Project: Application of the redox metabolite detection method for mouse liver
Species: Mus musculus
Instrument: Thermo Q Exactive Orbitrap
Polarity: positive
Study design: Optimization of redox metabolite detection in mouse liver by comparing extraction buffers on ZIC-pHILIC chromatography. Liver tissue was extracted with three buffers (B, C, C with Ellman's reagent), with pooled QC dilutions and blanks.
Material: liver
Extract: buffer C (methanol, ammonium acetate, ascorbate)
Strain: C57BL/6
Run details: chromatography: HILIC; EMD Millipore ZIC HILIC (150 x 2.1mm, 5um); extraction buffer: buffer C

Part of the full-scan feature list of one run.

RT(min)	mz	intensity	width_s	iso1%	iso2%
7.53	143.107	4.3e4	137	-	-
7.53	466.157	4.2e4	9	-	-
7.53	136.014	3.4e4	8	-	-
7.53	130.098	3.0e4	50	-	-
7.56	210.089	2.6e5	17	-	-
7.56	449.039	9.1e4	17	-	-
7.56	145.100	8.6e4	17	-	-
7.56	348.091	4.5e4	17	-	-
7.56	118.065	4.2e4	54	-	-
7.56	156.029	4.0e4	20	-	-
7.56	450.023	3.4e4	18	-	-
7.56	143.118	3.4e4	32	-	-
7.56	91.054	3.2e4	26	-	-
7.56	157.097	2.7e4	11	-	-
7.56	284.295	2.4e4	12	-	-
7.58	178.123	5.0e4	136	-	-
7.58	520.436	3.9e4	125	-	-
7.58	267.137	3.9e4	15	-	-
7.58	126.091	3.2e4	26	-	-
7.58	364.136	2.9e4	15	-	-
7.61	269.149	5.1e4	17	-	-
7.61	256.069	4.8e4	12	-	-
7.61	147.077	4.5e4	41	-	-
7.61	127.087	2.7e4	38	-	-
7.64	251.988	6.9e4	26	-	-
7.64	277.041	5.3e4	21	-	-
7.64	201.087	5.3e4	23	-	-
7.64	124.040	3.2e4	24	-	-
7.64	236.113	3.1e4	95	-	-
7.64	761.586	2.8e4	26	-	-
7.64	273.961	2.5e4	9	-	-
7.66	163.054	5.9e4	45	-	-
7.66	218.988	5.1e4	14	-	-
7.66	118.123	4.4e4	29	-	-
7.66	262.128	4.4e4	24	-	-
7.66	179.129	3.2e4	65	-	-
7.69	189.087	1.2e5	18	-	-
7.69	171.076	6.3e4	18	-	-
7.69	160.108	5.2e4	18	-	-
7.69	234.982	5.1e4	33	-	-
7.69	204.134	3.9e4	17	-	-
7.69	183.102	2.9e4	6	-	-
7.71	276.144	2.4e5	15	11	-
7.71	132.102	2.2e5	21	-	-
7.71	422.028	6.4e4	20	-	-
7.71	404.042	4.2e4	9	-	-
7.71	231.170	4.1e4	12	-	-
7.71	170.964	3.5e4	6	-	-
7.71	197.154	3.1e4	14	-	-
7.74	366.133	9.3e4	17	-	-
7.74	656.581	3.7e4	14	-	-
7.74	142.134	2.7e4	26	-	-
7.74	115.964	2.5e4	23	-	-
7.76	339.264	1.1e5	98	-	-
7.76	128.071	4.9e4	26	-	-
7.76	289.274	3.7e4	63	-	-
7.79	144.066	2.1e5	20	-	-
7.79	229.155	1.3e5	17	-	-
7.79	146.092	6.5e4	21	-	-
7.79	213.000	5.9e4	18	-	-
7.79	233.175	4.2e4	107	-	-
7.79	74.060	4.2e4	53	-	-
7.79	244.191	3.4e4	12	-	-
7.81	190.144	1.2e5	17	-	-
7.81	260.074	8.5e4	20	-	-
7.81	377.031	8.5e4	17	-	-
7.81	288.203	5.9e4	24	-	-
7.81	148.982	4.8e4	18	-	-
7.81	224.977	4.6e4	20	-	-
7.81	257.113	3.9e4	11	-	-
7.81	556.442	3.8e4	18	-	-
7.81	408.368	2.6e4	9	-	-
7.84	162.103	2.3e5	18	-	-
7.84	354.127	2.1e5	12	13	-
7.84	306.154	6.7e4	20	-	-
7.84	155.154	3.7e4	23	-	-
7.84	685.202	3.4e4	11	-	-
7.86	377.203	2.0e5	12	-	-
7.86	304.139	1.4e5	14	-	-
7.86	173.092	1.2e5	20	-	-
7.86	350.101	1.0e5	17	-	-
7.86	399.013	5.8e4	14	-	-
7.86	472.340	5.4e4	87	-	-
7.86	220.082	5.4e4	21	-	-
7.86	266.962	5.0e4	15	-	-
7.86	118.069	5.0e4	51	-	-
7.86	157.170	4.5e4	107	-	-
7.86	103.039	4.1e4	12	-	-
7.86	403.010	3.9e4	8	-	-
7.86	237.108	3.9e4	50	-	-
7.86	75.094	3.8e4	87	-	-
7.86	154.086	3.8e4	12	-	-
7.86	708.487	3.8e4	56	-	-
7.86	312.362	3.6e4	39	-	-
7.86	200.201	3.5e4	20	-	-
7.86	214.253	3.4e4	14	-	-
7.86	239.103	3.3e4	21	-	-
7.86	477.397	2.9e4	26	-	-
7.89	307.096	2.6e5	15	-	-
7.89	119.086	1.3e5	72	-	-
7.89	249.108	1.2e5	15	-	-
7.89	288.144	8.9e4	17	-	-
7.89	260.197	7.3e4	17	-	-
7.89	248.124	7.2e4	16	-	-
7.89	496.340	6.8e4	12	-	-
7.89	203.066	6.3e4	15	-	-
7.89	270.958	6.0e4	17	-	-
7.89	117.102	5.9e4	165	-	-
7.89	222.097	5.8e4	23	-	-
7.89	149.060	5.7e4	135	-	-
7.89	207.098	5.2e4	26	-	-
7.89	229.236	4.5e4	148	-	-
7.89	397.032	4.4e4	12	-	-
7.89	220.133	4.3e4	45	-	-
7.89	109.101	3.8e4	27	-	-
7.89	99.055	3.8e4	38	-	-
7.89	220.182	3.7e4	44	-	-
7.91	416.555	7.7e4	13	-	-
7.91	395.017	5.9e4	15	-	-
7.91	177.091	4.3e4	68	-	-
7.91	153.127	3.6e4	66	-	-
7.91	423.012	3.5e4	10	-	-
7.91	115.087	3.0e4	15	-	-
7.91	169.036	3.0e4	7	-	-
7.94	244.129	1.5e5	18	-	-
7.94	854.094	8.3e4	13	-	-
7.94	304.248	6.3e4	63	-	-
7.94	424.543	5.8e4	15	-	-
7.94	85.028	5.5e4	15	-	-
7.94	186.149	4.2e4	146	-	-
7.94	232.118	4.2e4	24	-	-
7.94	329.077	3.9e4	10	-	-
7.94	280.105	3.8e4	68	-	-
7.94	87.092	3.8e4	77	-	-
7.94	448.350	3.0e4	39	-	-
7.96	162.059	1.7e5	10	-	-
7.96	352.153	9.5e4	15	-	-
7.96	376.196	6.2e4	15	-	-
7.96	169.134	4.9e4	96	-	-
7.96	165.114	4.7e4	151	-	-
7.96	80.948	4.4e4	27	-	-
7.96	217.107	3.7e4	24	-	-
7.96	88.112	3.5e4	27	-	-
7.96	90.013	3.2e4	9	-	-
7.99	136.062	2.2e5	26	-	-
7.99	332.170	1.9e5	20	22	-
7.99	832.114	1.4e5	15	28	-
7.99	134.027	5.9e4	14	-	-
7.99	656.582	4.4e4	12	-	-
7.99	369.213	4.0e4	18	-	-
7.99	90.014	3.3e4	9	-	-
7.99	185.117	3.0e4	59	-	-
7.99	300.202	2.9e4	11	-	-
8.01	320.170	1.3e5	14	-	-
8.01	102.091	1.2e5	20	-	-
8.01	405.570	1.0e5	13	-	-
8.01	289.139	7.5e4	14	-	-
8.01	112.076	5.2e4	24	-	-
8.01	362.138	5.2e4	11	-	-
8.01	423.084	4.7e4	15	-	-
8.01	122.027	4.6e4	15	-	-
8.01	268.104	4.5e4	111	-	-
8.01	82.014	2.8e4	12	-	-
8.04	197.090	2.5e5	15	-	-
8.04	211.019	2.4e5	18	-	-
8.04	596.217	1.4e5	14	-	-
8.04	166.053	1.2e5	17	-	-
8.04	429.092	1.2e5	15	-	-
8.04	380.112	8.3e4	11	-	-
8.04	139.018	8.0e4	8	-	-
8.04	246.145	7.9e4	14	-	-
8.04	488.301	5.9e4	116	-	-
8.04	357.283	4.9e4	92	-	-
8.04	400.305	4.9e4	20	-	-
8.04	611.184	4.7e4	146	-	-
8.04	138.103	4.3e4	68	-	-
8.04	332.005	4.3e4	137	-	-
8.04	153.091	4.1e4	140	-	-
8.04	460.269	3.9e4	41	-	-
8.04	185.160	3.8e4	26	-	-
8.04	533.387	3.8e4	38	-	-
8.04	268.977	3.6e4	6	-	-
8.04	314.147	3.3e4	26	-	-
8.04	577.414	3.3e4	41	-	-
8.04	206.067	3.2e4	38	-	-
8.04	179.129	3.0e4	15	-	-
8.06	144.102	2.4e5	15	-	-
8.06	183.162	1.1e5	30	-	-
8.06	125.107	6.1e4	80	-	-
8.06	600.520	5.8e4	87	-	-
8.06	447.051	5.6e4	9	-	-
8.06	107.070	5.6e4	87	-	-
8.06	280.162	4.9e4	36	-	-
8.06	269.111	4.8e4	15	-	-
8.06	161.130	4.7e4	12	-	-
8.06	213.064	4.4e4	11	-	-
8.06	152.118	4.3e4	92	-	-
8.06	292.115	4.2e4	11	-	-
8.06	226.159	4.1e4	45	-	-
8.06	182.165	4.0e4	86	-	-
8.06	759.221	3.3e4	12	-	-
8.09	190.119	1.6e5	17	-	-
8.09	284.197	1.3e5	113	-	-
8.09	310.113	1.1e5	17	-	-
8.09	275.124	1.1e5	14	-	-
8.09	359.204	5.4e4	18	-	-
8.09	244.191	4.5e4	14	-	-
8.09	402.094	3.6e4	12	-	-
8.09	401.114	3.4e4	9	-	-
8.09	125.096	3.1e4	41	-	-
8.11	181.008	2.1e5	14	-	-
8.11	332.095	1.7e5	20	-	-
8.11	203.103	7.0e4	17	-	-
8.11	155.118	5.4e4	45	-	-
8.11	348.069	4.8e4	23	-	-
8.11	126.091	3.0e4	18	-	-
8.11	786.598	3.0e4	14	-	-
8.11	546.464	3.0e4	9	-	-
8.11	220.178	2.7e4	24	-	-
8.14	302.087	2.4e5	15	14	-
8.14	291.021	1.3e5	17	-	-
8.14	173.021	6.4e4	15	-	-
8.14	346.161	3.3e4	6	-	-
8.16	342.131	8.1e4	20	-	-
8.16	204.098	5.8e4	24	-	-
8.16	156.102	5.3e4	18	-	-
8.16	181.145	3.0e4	6	-	-
8.19	132.077	1.0e5	18	-	-
8.19	203.015	7.3e4	21	-	-
8.19	274.110	6.4e4	15	-	-
8.19	154.134	5.8e4	108	-	-
8.19	118.081	4.3e4	15	-	-
8.21	127.050	8.6e4	18	-	-
8.21	640.040	6.7e4	12	-	-
8.21	147.076	5.1e4	17	-	-
8.21	226.080	4.9e4	21	-	-
8.21	236.113	4.3e4	33	-	-
8.21	168.077	4.2e4	14	-	-
8.21	190.050	4.0e4	33	-	-
8.21	138.091	3.9e4	26	-	-
8.21	421.322	3.6e4	57	-	-
8.21	143.040	3.4e4	14	-	-
8.21	220.182	3.2e4	18	-	-
8.21	252.159	3.1e4	18	-	-
8.21	685.202	3.1e4	9	-	-
8.21	621.439	3.0e4	8	-	-
8.21	239.128	2.9e4	12	-	-
8.24	141.051	5.1e4	143	-	-
8.24	270.120	4.5e4	30	-	-
8.24	496.340	4.1e4	15	-	-
8.24	173.154	3.5e4	33	-	-
8.24	612.042	3.5e4	11	-	-
8.24	275.258	3.3e4	20	-	-
8.24	197.154	2.9e4	11	-	-
8.26	246.181	1.0e5	14	-	-
8.26	428.037	4.4e4	14	-	-
8.26	240.143	3.5e4	15	-	-
8.26	211.169	3.1e4	15	-	-
8.29	618.058	1.6e5	14	23	-
8.29	854.159	8.4e4	15	-	-
8.29	118.090	6.5e4	14	-	-
8.29	253.180	4.1e4	53	-	-
8.29	142.086	3.2e4	42	-	-
8.29	173.201	2.4e4	15	-	-
8.31	236.014	2.2e5	20	-	-
8.31	201.016	1.2e5	15	-	-
8.31	272.113	1.1e5	12	-	-
8.31	388.058	1.0e5	12	-	-
8.31	118.082	9.1e4	15	-	-
8.31	222.998	6.8e4	12	-	-
8.31	357.213	5.5e4	39	-	-
8.31	335.181	4.4e4	12	-	-
8.31	298.141	3.9e4	14	-	-
8.31	82.065	3.6e4	15	-	-
8.31	314.147	2.6e4	12	-	-
8.31	155.154	2.4e4	17	-	-
8.34	275.069	1.9e5	15	-	-
8.34	178.107	1.1e5	20	-	-
8.34	164.067	7.9e4	30	-	-
8.34	394.066	7.3e4	12	-	-
8.34	291.155	7.2e4	12	-	-
8.34	416.047	5.8e4	12	-	-
8.34	312.105	5.3e4	18	-	-
8.34	156.991	4.4e4	143	-	-
8.34	217.107	2.7e4	24	-	-
8.34	115.964	2.4e4	12	-	-
8.36	128.954	2.0e5	18	-	-
8.36	139.018	1.3e5	35	-	-
8.36	277.089	1.3e5	17	-	-
8.36	118.091	8.6e4	14	-	-
8.36	423.191	6.6e4	12	-	-
8.36	74.099	5.4e4	21	-	-
8.36	117.066	3.6e4	14	-	-
8.36	255.009	3.3e4	18	-	-
8.36	360.977	3.3e4	26	-	-
8.36	179.049	3.0e4	8	-	-
8.36	198.113	2.9e4	12	-	-
8.36	153.128	2.9e4	15	-	-
8.36	247.227	2.5e4	20	-	-
8.36	290.123	2.5e4	9	-	-
8.39	203.139	6.6e4	30	-	-
8.39	332.999	4.6e4	137	-	-
8.39	366.071	4.4e4	9	-	-
8.39	144.928	4.2e4	14	-	-
8.39	168.123	3.4e4	39	-	-
8.41	344.089	2.0e5	20	-	-
8.41	332.170	5.4e4	12	-	-
8.41	287.221	3.0e4	29	-	-
8.41	200.201	2.7e4	26	-	-
8.44	406.132	2.3e5	23	16	-
8.44	180.979	7.2e4	15	-	-
8.44	222.005	3.0e4	8	-	-
8.44	162.998	2.9e4	23	-	-
8.46	378.151	2.4e5	15	-	-
8.46	216.067	5.0e4	18	-	-
8.46	545.888	3.9e4	6	75	-
8.49	403.014	3.0e4	6	-	-
8.51	250.051	1.8e5	21	-	-
8.51	493.350	1.5e5	23	-	-
8.51	176.128	1.4e5	15	-	-
8.51	187.069	9.7e4	15	-	-
8.51	243.095	6.6e4	17	-	-
8.51	323.000	6.0e4	21	-	-
8.51	193.095	5.6e4	9	-	-
8.51	256.090	5.5e4	26	-	-
8.51	457.158	5.4e4	18	-	-
8.51	522.385	5.2e4	25	-	-
8.51	228.054	4.9e4	35	-	-
8.51	316.188	4.4e4	15	-	-
8.51	499.205	3.5e4	12	-	-
8.51	139.098	3.3e4	15	-	-
8.51	118.065	3.3e4	20	-	-
8.54	400.133	2.4e5	15	19	-
8.54	280.092	1.5e5	11	-	-
8.54	148.097	1.0e5	12	-	-
8.54	181.028	8.8e4	30	-	-
8.54	459.070	4.8e4	13	-	-
8.54	248.017	4.7e4	14	-	-
8.54	413.266	4.1e4	15	-	-
8.54	230.113	3.6e4	8	-	-
8.54	389.239	3.5e4	9	-	-
8.56	275.135	7.7e4	16	-	-
8.56	141.999	6.0e4	22	-	-
8.56	151.112	4.6e4	36	-	-
8.56	361.208	3.4e4	8	-	-
8.59	219.027	2.1e5	22	-	-
8.59	521.382	1.6e5	31	-	-
8.59	463.145	1.5e5	13	29	-
8.59	292.103	8.8e4	15	-	-
8.59	320.170	7.3e4	13	-	-
8.59	549.413	6.6e4	28	-	-
8.59	260.160	5.1e4	9	-	-
8.59	252.123	5.0e4	155	-	-
8.59	340.111	5.0e4	7	-	-
8.59	429.078	4.8e4	13	-	-
8.59	557.246	4.7e4	25	-	-
8.59	297.004	4.4e4	12	-	-
8.59	200.165	3.6e4	50	-	-
8.59	212.064	3.5e4	10	-	-
8.59	280.162	3.3e4	9	-	-
8.61	281.030	2.3e5	25	-	-
8.61	310.113	2.3e5	13	-	-
8.61	221.063	2.0e5	22	-	-
8.61	230.027	1.8e5	25	-	-
8.61	269.116	1.2e5	16	-	-
8.61	415.093	1.1e5	12	-	-
8.61	234.134	1.0e5	16	-	-
8.61	274.092	9.7e4	15	-	-
8.61	453.053	9.7e4	13	-	-
8.61	234.108	9.3e4	25	-	-
8.61	323.021	6.0e4	15	-	-
8.61	352.117	6.0e4	9	-	-
8.61	189.037	5.3e4	10	-	-
8.61	385.004	4.7e4	17	-	-
8.61	210.197	4.6e4	161	-	-
8.61	303.068	4.6e4	15	-	-
8.61	205.118	4.4e4	10	-	-
8.61	494.080	3.7e4	15	-	-
8.61	186.185	3.4e4	35	-	-
8.64	193.082	1.9e5	16	-	-
8.64	233.149	1.7e5	13	-	-
8.64	286.140	1.5e5	16	-	-
8.64	298.097	1.5e5	16	-	-
8.64	165.051	1.2e5	24	-	-
8.64	437.075	6.6e4	12	-	-
8.64	339.060	6.4e4	22	-	-
8.64	184.046	5.5e4	24	-	-
8.64	308.028	5.3e4	15	-	-
8.66	203.045	8.8e4	12	-	-
8.66	294.109	7.6e4	13	-	-
8.66	406.100	7.1e4	12	-	-
8.66	342.131	7.0e4	13	-	-
8.66	292.121	5.5e4	13	-	-
8.66	397.065	4.8e4	13	-	-
8.66	603.125	4.3e4	9	-	-
8.66	279.039	3.0e4	12	-	-
8.69	399.098	1.8e5	16	-	-
8.69	125.076	1.6e5	13	-	-
8.69	402.141	8.1e4	15	-	-
8.69	235.021	7.3e4	10	-	-
